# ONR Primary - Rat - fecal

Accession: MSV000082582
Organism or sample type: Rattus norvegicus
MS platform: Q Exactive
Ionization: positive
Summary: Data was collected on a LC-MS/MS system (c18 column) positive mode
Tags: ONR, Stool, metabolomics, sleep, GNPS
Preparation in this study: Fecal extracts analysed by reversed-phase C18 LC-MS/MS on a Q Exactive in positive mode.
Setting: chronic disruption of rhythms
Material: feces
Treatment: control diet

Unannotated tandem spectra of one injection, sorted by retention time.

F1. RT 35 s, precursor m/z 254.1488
254.149 100
195.113 83
196.098 25
212.140 11
142.047 8
153.104 8
119.863 6
196.115 6
227.144 6
121.044 6
205.880 5

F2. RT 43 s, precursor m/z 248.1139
248.114 100
192.911 19
84.960 16
230.105 13
210.922 8
174.900 8
220.905 6
238.917 3
215.079 2
102.970 2
224.927 2
69.989 2
188.037 1

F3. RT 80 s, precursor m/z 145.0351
122.019 100
84.960 64
121.966 22
102.970 9
97.008 7
120.981 3
72.081 3
126.956 2
145.035 2
56.965 2
71.952 2

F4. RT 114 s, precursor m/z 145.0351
122.019 100
84.960 67
121.966 19
102.970 12
97.008 8
72.081 3
62.930 3
85.964 3
120.981 2
103.955 2

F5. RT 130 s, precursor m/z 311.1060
311.106 100
211.054 26
251.070 8
86.034 6

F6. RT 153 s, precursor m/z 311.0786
311.078 100
104.107 5
137.031 5
158.976 5
172.861 5

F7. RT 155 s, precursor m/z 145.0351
122.019 100
84.960 49
121.966 26
102.970 10
97.008 5
62.929 4
120.981 2
72.081 2

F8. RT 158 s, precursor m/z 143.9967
84.960 100
102.970 18
120.024 17
122.019 17
121.966 7
97.008 6
120.981 5
102.013 2
56.965 2

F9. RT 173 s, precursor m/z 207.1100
84.960 100
143.997 31
125.986 20
165.102 15
102.970 15
207.113 10
149.060 3
161.096 3
189.092 3
147.081 3
147.117 3
162.007 2
123.994 2
166.087 2
105.070 2

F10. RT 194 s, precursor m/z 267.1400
245.069 100
207.101 82
227.059 57
263.080 34
173.096 19
147.081 15
249.110 11
161.095 6
133.065 4
189.043 4
121.065 4
209.049 4
107.086 4
208.105 4
81.070 4
176.787 4
143.084 4

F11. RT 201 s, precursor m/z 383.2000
226.046 100
180.102 70
101.133 9
246.781 9
285.184 8
222.223 8

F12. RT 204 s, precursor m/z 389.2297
389.234 100
371.220 6
232.885 3
214.168 3
340.075 3
238.057 3

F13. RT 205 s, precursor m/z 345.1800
327.168 100
345.178 57
190.084 24
328.171 12
178.084 11
202.084 4
188.069 3
141.107 3
189.214 2
101.076 2

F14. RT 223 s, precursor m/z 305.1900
180.102 100
181.105 10
126.091 6
95.085 5
287.199 5
138.091 4
287.166 4
166.086 4
269.190 4
107.085 3
245.167 3
124.075 3
55.055 3
147.117 3
131.085 3
281.071 3
241.075 3
135.081 3
205.125 3
258.119 3
105.070 3
93.071 3
160.036 2
171.117 2
69.070 2

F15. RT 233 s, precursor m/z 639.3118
345.155 100
224.066 83
212.066 63
389.145 56
514.229 41
470.237 16
346.160 8
639.317 7
515.228 6
390.149 4
225.071 4
337.151 3
471.242 3
248.095 2
399.664 2

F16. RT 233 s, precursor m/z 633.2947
383.129 100
401.138 52
508.213 33
91.910 15
384.131 14
569.108 9
91.915 7
633.301 7
261.869 7
401.096 7
300.196 7
126.017 7
76.985 6

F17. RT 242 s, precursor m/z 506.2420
483.227 100
465.216 25
484.227 16
419.211 9
401.201 8
383.192 7
450.711 5
437.220 5
84.960 4
436.337 4
450.785 4
231.778 4
89.113 4

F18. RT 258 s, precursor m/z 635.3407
331.163 100
202.084 42
148.073 20
206.079 17
327.167 16
204.064 14
332.167 10
140.068 2

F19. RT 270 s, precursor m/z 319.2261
273.221 100
319.224 63
255.211 54
301.217 33
151.112 32
109.101 20
147.117 20
199.148 17
163.112 17
159.117 16
133.101 14
123.117 14
121.101 8
273.190 7
131.085 7
145.101 7
274.224 7
161.097 6
107.086 6
149.096 6
69.070 5
119.085 5
95.086 5
171.117 5
105.070 5
93.070 5
125.132 5
217.158 5
81.070 5
256.214 5
135.117 5
193.122 4
161.132 4
245.156 4
91.054 4
90.078 4

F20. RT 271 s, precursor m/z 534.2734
447.242 100
511.256 76
465.253 49
429.233 41
493.249 27
411.218 21
483.263 11
448.247 10
362.234 10
512.262 8
483.732 6
321.002 5
179.120 5
56.983 4

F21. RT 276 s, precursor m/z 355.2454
337.177 100
355.248 98
299.074 18
271.080 16
57.070 13
338.180 12
298.071 12
270.076 10
327.142 10
269.190 8
281.063 6
159.117 5
133.102 5
95.086 4
105.070 4
315.196 4
137.024 4
161.133 3
251.181 3
280.062 3
81.070 3
326.141 3
185.133 3
107.086 3
257.066 3
173.133 3
119.085 3

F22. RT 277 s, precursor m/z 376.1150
376.116 100
331.192 4
62.982 3
222.154 3
357.203 3
352.437 3
129.012 3
81.053 3
173.130 3
152.029 3
77.023 2

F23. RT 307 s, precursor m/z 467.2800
467.273 100
335.161 16
155.031 7
336.163 2
335.221 2
107.086 2
271.855 2
354.966 2
115.900 2
346.887 1
242.219 1
209.132 1

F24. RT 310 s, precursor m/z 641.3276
224.066 100
337.150 65
212.066 41
315.167 19
349.150 11
338.153 6
225.069 6

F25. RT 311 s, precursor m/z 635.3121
349.144 100
367.154 29
331.136 21
224.060 19
510.227 13
456.217 10
350.148 8
385.143 8
343.140 7
180.102 6
242.069 5
254.070 3
206.050 2
164.047 2

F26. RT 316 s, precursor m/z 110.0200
87.004 100
67.055 18
88.004 12
96.009 8
77.999 6
97.010 5
81.070 2
72.937 2

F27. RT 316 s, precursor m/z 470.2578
447.242 100
429.230 31
448.246 15
80.948 6
121.101 5
397.191 4
123.142 4
67.055 3

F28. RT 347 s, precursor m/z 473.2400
80.948 100
449.256 14
437.263 12
431.246 8
473.240 7
450.262 7
82.945 5
432.251 3
413.235 3

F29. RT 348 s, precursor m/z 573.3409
202.084 100
315.167 71
327.168 34
148.073 27
146.057 23
573.341 7
281.163 7
203.087 3
316.170 2

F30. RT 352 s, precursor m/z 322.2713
299.062 100
322.272 84
300.062 23
283.030 15
281.051 14
282.053 4
56.003 3
109.892 3
66.967 2

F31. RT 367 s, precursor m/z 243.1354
243.136 100
193.204 6

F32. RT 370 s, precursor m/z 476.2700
433.232 100
313.274 40
415.222 23
120.966 19
476.276 12
195.003 11
457.303 8
91.915 6
354.770 5
56.901 5
106.107 5
69.070 4

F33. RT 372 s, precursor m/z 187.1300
88.022 100
187.127 39
83.086 30
159.119 9
91.909 8
91.914 7
154.145 7
93.976 6
159.963 6
52.900 5

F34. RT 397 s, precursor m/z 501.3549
501.351 100
408.861 6
373.309 6
139.048 5
126.834 5

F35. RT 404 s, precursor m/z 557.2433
421.269 100
90.977 46
489.255 20
91.913 7
89.060 5
181.870 4
51.073 3

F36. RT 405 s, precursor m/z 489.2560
421.269 100
90.977 31
422.272 15
489.258 12
82.945 4
75.027 3
384.428 3
337.756 3
300.077 3
110.970 3

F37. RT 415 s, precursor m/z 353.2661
353.267 100
90.977 17
80.948 7
158.963 4
274.991 3
348.024 3
329.677 3
164.131 3
158.949 3
127.170 3
65.036 2

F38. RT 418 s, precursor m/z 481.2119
345.238 100
346.242 12
90.977 10
345.183 10
363.191 3
346.184 2
413.169 2

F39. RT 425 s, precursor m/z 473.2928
187.112 100
64.978 32
200.953 28
315.195 8
269.189 5
314.970 4
277.276 4
91.911 3
69.097 3
65.963 3

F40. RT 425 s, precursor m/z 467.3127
367.260 100
64.978 24
294.319 18
194.936 17
262.925 14
213.167 13
89.060 12
309.690 12
63.948 11
66.071 10
